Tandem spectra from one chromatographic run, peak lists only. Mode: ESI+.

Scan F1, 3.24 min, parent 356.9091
strong (>30%): 288.922 220.935 90.977
weak (<5%): 287.885

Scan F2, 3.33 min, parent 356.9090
strong (>30%): 288.922 220.934 90.977

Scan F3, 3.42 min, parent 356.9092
strong (>30%): 288.922 220.934 90.977

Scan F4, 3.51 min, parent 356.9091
strong (>30%): 288.922 220.935 90.977
medium (5-30%): 287.886

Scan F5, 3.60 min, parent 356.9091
strong (>30%): 288.922 220.934 90.977
weak (<5%): 287.885

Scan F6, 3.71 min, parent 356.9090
strong (>30%): 288.922 220.935 90.977
medium (5-30%): 287.885

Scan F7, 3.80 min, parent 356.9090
strong (>30%): 288.922 220.934 90.977
medium (5-30%): 287.885

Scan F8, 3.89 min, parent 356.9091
strong (>30%): 288.922 220.934 90.977

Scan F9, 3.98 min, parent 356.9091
strong (>30%): 288.922 220.934 90.977
weak (<5%): 287.884

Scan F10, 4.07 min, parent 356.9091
strong (>30%): 288.922 220.935 90.977
medium (5-30%): 287.884

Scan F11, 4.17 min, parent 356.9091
strong (>30%): 288.922 220.935 90.977
medium (5-30%): 287.885

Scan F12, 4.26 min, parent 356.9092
strong (>30%): 288.922 220.934 90.977
weak (<5%): 287.886

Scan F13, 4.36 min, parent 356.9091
strong (>30%): 288.922 220.934 90.977
medium (5-30%): 287.884

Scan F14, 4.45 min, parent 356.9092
strong (>30%): 288.922 220.935 90.977
weak (<5%): 287.885

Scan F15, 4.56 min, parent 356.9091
strong (>30%): 288.922 220.935 90.977

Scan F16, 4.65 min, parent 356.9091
strong (>30%): 288.922 220.934 90.977

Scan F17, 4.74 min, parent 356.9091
strong (>30%): 288.922 220.935 90.977
weak (<5%): 287.886

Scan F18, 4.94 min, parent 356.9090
strong (>30%): 288.922 220.935 90.977
weak (<5%): 89.060

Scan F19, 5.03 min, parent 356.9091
strong (>30%): 288.922 220.935 90.977
weak (<5%): 287.886 89.060

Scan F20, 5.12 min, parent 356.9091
strong (>30%): 288.922 220.934 90.977

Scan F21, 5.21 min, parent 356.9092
strong (>30%): 288.922 220.935 90.977
medium (5-30%): 287.885

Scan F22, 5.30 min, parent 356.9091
strong (>30%): 288.922 220.935 90.977
weak (<5%): 287.885

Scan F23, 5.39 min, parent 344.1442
strong (>30%): 344.144 256.128 132.987 88.998
medium (5-30%): 326.132 282.144 240.133 208.019 194.941 145.011 140.068 133.086 117.988 89.060 77.969
weak (<5%): 217.957 190.009 120.003 118.972

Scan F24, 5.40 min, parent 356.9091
strong (>30%): 288.922 220.934 90.977

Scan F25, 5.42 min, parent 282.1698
strong (>30%): 282.169 236.164 200.091
medium (5-30%): 226.107 218.153 214.107 209.153 190.158 180.101 168.101 159.116 153.090 152.070 149.132 138.054 135.080 126.055 107.085 95.086 93.070 88.040 80.050

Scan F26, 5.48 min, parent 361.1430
strong (>30%): 356.138 338.127 292.122
medium (5-30%): 361.143 320.115 310.132 294.138 274.111 186.080 168.070 162.007
weak (<5%): 248.132 184.064 180.018

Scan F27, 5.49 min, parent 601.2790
strong (>30%): 601.280 356.138 338.127 292.122
medium (5-30%): 557.290 555.279 361.141 320.115 310.133 294.137 186.080 168.069 162.007
weak (<5%): 312.149 276.127 274.112

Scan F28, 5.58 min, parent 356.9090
strong (>30%): 288.922 220.934 90.977

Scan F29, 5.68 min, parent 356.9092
strong (>30%): 288.922 220.935 90.977

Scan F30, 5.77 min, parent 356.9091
strong (>30%): 288.922 220.934 90.977

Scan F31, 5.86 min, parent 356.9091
strong (>30%): 288.922 220.934 90.977

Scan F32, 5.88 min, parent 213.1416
strong (>30%): 213.142
medium (5-30%): 197.111 195.131 179.100 145.043 143.997 129.048 84.960
weak (<5%): 147.022 131.027 125.987 113.017 102.971 88.953 88.076 82.945

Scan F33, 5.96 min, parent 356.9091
strong (>30%): 288.922 220.934 90.977

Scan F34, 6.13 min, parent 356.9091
strong (>30%): 288.922 220.934 90.977

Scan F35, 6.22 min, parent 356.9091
strong (>30%): 288.922 220.934 90.977

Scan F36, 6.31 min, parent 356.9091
strong (>30%): 288.922 220.934 90.977

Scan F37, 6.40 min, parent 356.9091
strong (>30%): 288.922 220.934 90.977

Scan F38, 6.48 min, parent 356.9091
strong (>30%): 288.922 220.934 90.977

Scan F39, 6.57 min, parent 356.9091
strong (>30%): 288.922 220.934 90.977

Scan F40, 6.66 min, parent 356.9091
strong (>30%): 288.922 220.934 90.977

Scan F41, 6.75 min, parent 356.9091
strong (>30%): 288.922 220.934 90.977

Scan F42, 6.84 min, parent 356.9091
strong (>30%): 288.922 220.934 90.977

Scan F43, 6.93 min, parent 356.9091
strong (>30%): 288.922 220.935 90.977

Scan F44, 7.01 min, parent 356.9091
strong (>30%): 288.922 220.934 90.977

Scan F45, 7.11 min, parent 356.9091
strong (>30%): 288.922 220.934 90.977

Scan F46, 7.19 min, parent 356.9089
strong (>30%): 288.922 220.934 90.977

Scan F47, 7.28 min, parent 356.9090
strong (>30%): 288.922 220.934 90.977

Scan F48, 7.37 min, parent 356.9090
strong (>30%): 288.921 220.934 90.977

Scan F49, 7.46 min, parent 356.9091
strong (>30%): 288.922 220.934 90.977

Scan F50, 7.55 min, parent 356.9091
strong (>30%): 288.922 220.934 90.977

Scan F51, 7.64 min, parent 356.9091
strong (>30%): 288.922 220.934 90.977

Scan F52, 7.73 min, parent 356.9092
strong (>30%): 288.922 220.934 90.977

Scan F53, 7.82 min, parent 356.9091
strong (>30%): 288.922 220.934 90.977

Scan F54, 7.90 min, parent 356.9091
strong (>30%): 288.922 220.934 90.977

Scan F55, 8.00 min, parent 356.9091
strong (>30%): 288.922 220.934 90.977

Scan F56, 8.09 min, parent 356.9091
strong (>30%): 288.922 220.934 90.977

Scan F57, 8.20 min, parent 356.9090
strong (>30%): 288.922 220.934 90.977

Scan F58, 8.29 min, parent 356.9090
strong (>30%): 288.922 220.934 90.977

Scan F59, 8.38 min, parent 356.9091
strong (>30%): 288.922 220.934 90.977

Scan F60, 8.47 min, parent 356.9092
strong (>30%): 288.922 220.934 90.977

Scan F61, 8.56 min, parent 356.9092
strong (>30%): 288.922 220.934 90.977

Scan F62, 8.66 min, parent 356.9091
strong (>30%): 288.922 220.934 90.977

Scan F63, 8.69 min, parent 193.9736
strong (>30%): 170.973 170.957 152.947 141.971 135.044 130.017 111.969
medium (5-30%): 149.059 148.027 142.978 129.979 129.945 122.928 112.007 82.934 78.915

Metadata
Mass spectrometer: Q Exactive
Preparation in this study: Cells extracted with 20% MeOH; supernatants enriched and desalted by PPL solid phase extraction. Q Exactive, top5 DDA MS/MS, positive mode.
Sample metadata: method: Q Exactive, positive mode, top5 DDA; run type: standard
Data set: Pseudonitzschia Cell Extracts 191228
Accession: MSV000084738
